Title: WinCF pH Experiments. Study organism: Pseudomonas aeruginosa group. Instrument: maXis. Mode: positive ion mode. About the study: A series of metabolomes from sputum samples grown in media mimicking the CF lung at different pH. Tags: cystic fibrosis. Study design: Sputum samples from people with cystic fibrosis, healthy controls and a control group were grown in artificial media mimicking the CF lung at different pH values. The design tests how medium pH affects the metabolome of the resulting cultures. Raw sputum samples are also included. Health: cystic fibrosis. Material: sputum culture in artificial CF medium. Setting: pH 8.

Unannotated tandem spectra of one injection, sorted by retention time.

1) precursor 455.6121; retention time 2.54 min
152.0557:999 136.0614:353 216.0871:189 412.1753:145 318.9066:127 279.0555:125 216.1234:119 112.0491:116 111.0420:114 135.0308:114 383.2188:112 417.1865:111 152.1491:106 235.1224:106

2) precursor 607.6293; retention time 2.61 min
152.0549:999 216.0885:425 112.0476:392 136.0626:222 232.0851:204 188.0976:133 567.3134:133 332.0809:120 137.0641:118 597.2559:109 112.1380:107 162.0589:105 217.0838:104 190.0985:102

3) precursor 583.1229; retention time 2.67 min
112.0512:999 152.0571:710 136.0600:375 232.0782:363 171.0783:326 161.0645:296 127.0506:287 189.0845:217 385.0826:201 305.0509:197 151.1163:173 357.1929:173 145.0984:171 197.0288:166

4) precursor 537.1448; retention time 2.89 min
241.0389:999 223.0278:851 205.0162:392 371.0812:366 242.0391:361 390.0866:191 224.0484:180 206.0210:179 259.0497:179 318.1400:173 112.0506:168 260.0547:150 374.0940:149 389.0931:147

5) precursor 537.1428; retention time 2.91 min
241.0382:999 223.0270:890 371.0788:576 205.0158:402 259.0487:306 242.0427:222 389.0920:201 372.0804:153 355.1012:116 224.0308:103 243.0433:100 373.0659:74 391.1176:69 206.0183:54

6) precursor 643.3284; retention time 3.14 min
229.1550:999 387.1969:191 415.1756:185 397.1777:169 245.0705:164 230.1609:152 227.1004:138 286.1411:135 302.0984:130 416.1784:126 303.1032:125 171.1128:113 512.2316:107 241.1098:94

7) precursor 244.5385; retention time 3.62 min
170.0538:999 168.0566:616 169.0601:242 153.0293:209 128.0171:204 178.0879:143 183.0371:143 169.0951:141 241.1870:133 242.2842:133 109.1026:124 171.0635:124 203.0677:122 217.1933:122

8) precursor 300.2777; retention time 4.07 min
140.1417:999 209.1441:379 141.1488:218 216.0549:195 139.1124:193 236.0037:184 191.9279:170 97.0494:158 171.1272:152 213.1544:152 264.2286:152 255.1542:149 93.0670:147 199.1068:145

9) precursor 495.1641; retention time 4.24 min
423.1217:999 381.1140:451 399.1259:417 424.1244:292 443.1478:199 382.1115:181 110.0697:158 459.1436:158 329.1283:156 417.1348:152 452.7016:143 339.1053:138 441.1266:127 189.0747:116

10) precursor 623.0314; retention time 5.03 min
623.0323:999 540.0064:493 557.9985:248 477.9808:213 158.9715:176 246.9255:176 290.1582:163 431.0760:157 503.0692:157 140.0708:154 521.9096:152 544.3379:152 358.8250:147 143.9961:141

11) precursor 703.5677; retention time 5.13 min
184.0740:999 119.0769:118 184.1110:113 400.9131:101 365.2581:88 607.0794:88 183.9604:87 185.0781:87 126.0052:85 170.0656:82 435.0176:82 489.7033:82 627.0967:80 135.0007:79

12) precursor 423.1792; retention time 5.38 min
142.9383:999 337.2197:145 398.2394:139 104.0203:133 131.0826:131 331.1839:130 385.1786:124 244.2602:120 118.0770:110 144.9327:108 386.2834:108 155.8467:106 319.1480:102 135.0470:100

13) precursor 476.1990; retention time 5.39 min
337.2044:999 319.1937:322 338.2113:263 355.2160:191 272.2047:153 281.1415:144 201.1826:142 236.0835:142 243.0396:142 232.9603:134 321.2267:134 335.1690:134 212.9343:131 234.9670:129

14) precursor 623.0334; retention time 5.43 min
623.0322:999 540.0166:953 542.3315:333 206.9724:308 343.1589:299 245.9362:282 287.1356:282 261.0561:274 331.9493:261 607.3297:261 317.1589:257 620.8806:257 278.2791:253 231.2342:245

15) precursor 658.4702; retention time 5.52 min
244.2658:999 245.2639:677 437.1953:181 245.0706:141 417.1504:128 274.1762:126 281.1151:124 409.1627:124 290.0129:122 244.3026:121 279.1920:121 319.1360:117 369.1936:117 434.1523:111

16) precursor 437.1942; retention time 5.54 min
437.1944:999 221.1957:62 191.1856:56 209.1200:53 353.1771:53 119.0803:51 259.0945:51 123.1215:50 283.1201:50 319.1328:45 359.2547:45 130.0629:44 184.0751:44 166.0435:44

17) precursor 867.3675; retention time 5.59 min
453.1685:999 454.1662:234 455.1664:147 437.1920:37 453.2482:37 438.1955:36 430.7333:29 606.5508:29 733.3022:27 454.4868:27 510.9238:27 300.8184:26 293.1488:25 594.8925:25

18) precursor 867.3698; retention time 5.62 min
453.1656:999 454.1711:228 455.1662:145 437.1995:27 454.2345:27 452.9262:23 195.0914:21 438.1781:21 457.3194:21 316.3840:19 453.2545:19 438.1896:19 621.5045:19 247.1252:18

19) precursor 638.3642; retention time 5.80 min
337.1039:999 338.1067:245 437.1832:207 324.2550:197 438.1819:164 337.1735:109 417.1778:99 284.3095:94 337.0642:89 407.0655:85 129.0512:84 318.2781:82 330.0521:81 311.1340:79

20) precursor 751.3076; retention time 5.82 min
437.1933:999 337.1054:422 438.1942:203 338.1049:119 439.1956:112 184.0703:96 186.0747:48 337.2302:35 135.0815:32 258.1158:31 335.7826:30 331.1256:30 676.8630:30 544.0589:29

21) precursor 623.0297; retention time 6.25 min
623.0214:999 540.0082:957 547.3338:555 386.9639:486 540.1263:486 604.5365:458 366.2945:451 133.0931:444 498.2750:444 120.9848:430 455.9974:430 328.8984:416 228.9790:409 516.8410:409

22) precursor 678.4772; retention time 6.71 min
184.0739:999 133.0854:894 291.2325:685 177.1118:570 247.2062:357 292.2314:224 191.1111:201 279.1575:180 335.2589:167 265.1645:153 193.1250:146 185.0763:133 221.1312:129 255.1622:125

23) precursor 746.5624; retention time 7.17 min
184.0724:999 133.0868:303 177.1100:197 271.2625:121 729.5381:99 183.2118:85 746.5597:78 315.2937:76 205.1430:73 605.5458:71 185.0734:71 125.1275:63 127.1446:61 227.2372:59

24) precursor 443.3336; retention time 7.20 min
443.3299:999 216.9765:121 264.2696:108 127.0406:92 207.1355:92 308.1719:84 336.2969:80 94.0729:79 184.0766:78 338.2829:78 109.1005:76 167.0567:75 237.0834:75 423.3808:75

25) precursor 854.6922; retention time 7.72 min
184.0719:999 854.7046:264 794.6141:229 579.5379:224 204.0848:197 795.5832:124 850.7134:113 415.1634:103 266.0290:100 794.5657:100 204.1069:96 569.2190:91 339.2525:90 366.1254:90

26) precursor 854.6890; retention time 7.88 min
184.0725:999 185.0760:210 475.2990:206 554.2712:181 795.5977:174 204.0816:170 569.2888:168 191.1549:149 852.6411:142 579.5322:125 635.4317:121 206.0894:119 138.0571:117 402.2354:113

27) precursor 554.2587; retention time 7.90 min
554.2606:999 410.3737:562 119.0829:453 266.1488:372 271.3167:348 419.1854:327 159.1219:295 189.1270:279 184.0675:275 104.1116:267 120.0921:263 141.1292:263 140.0873:231 301.1378:231

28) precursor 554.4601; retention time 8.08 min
133.0856:999 177.1122:330 142.0272:197 335.3228:160 191.1791:156 147.9411:150 239.1478:143 178.1135:141 174.0253:137 60.0658:135 536.5997:135 386.8210:131 69.9836:129 258.2842:129

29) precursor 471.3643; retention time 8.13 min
471.3652:999 254.2441:156 129.1417:134 105.0710:123 386.8069:120 169.0613:113 166.1022:111 244.2526:101 469.4758:101 144.1010:98 283.1447:98 100.0747:91 404.9312:91 288.1807:89

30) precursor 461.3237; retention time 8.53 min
461.3206:999 417.3941:162 149.1436:149 237.8678:145 239.1909:145 348.6567:142 184.0687:136 125.0034:129 254.2477:129 165.1636:125 349.2360:125 256.0098:123 129.0877:120 271.9821:118
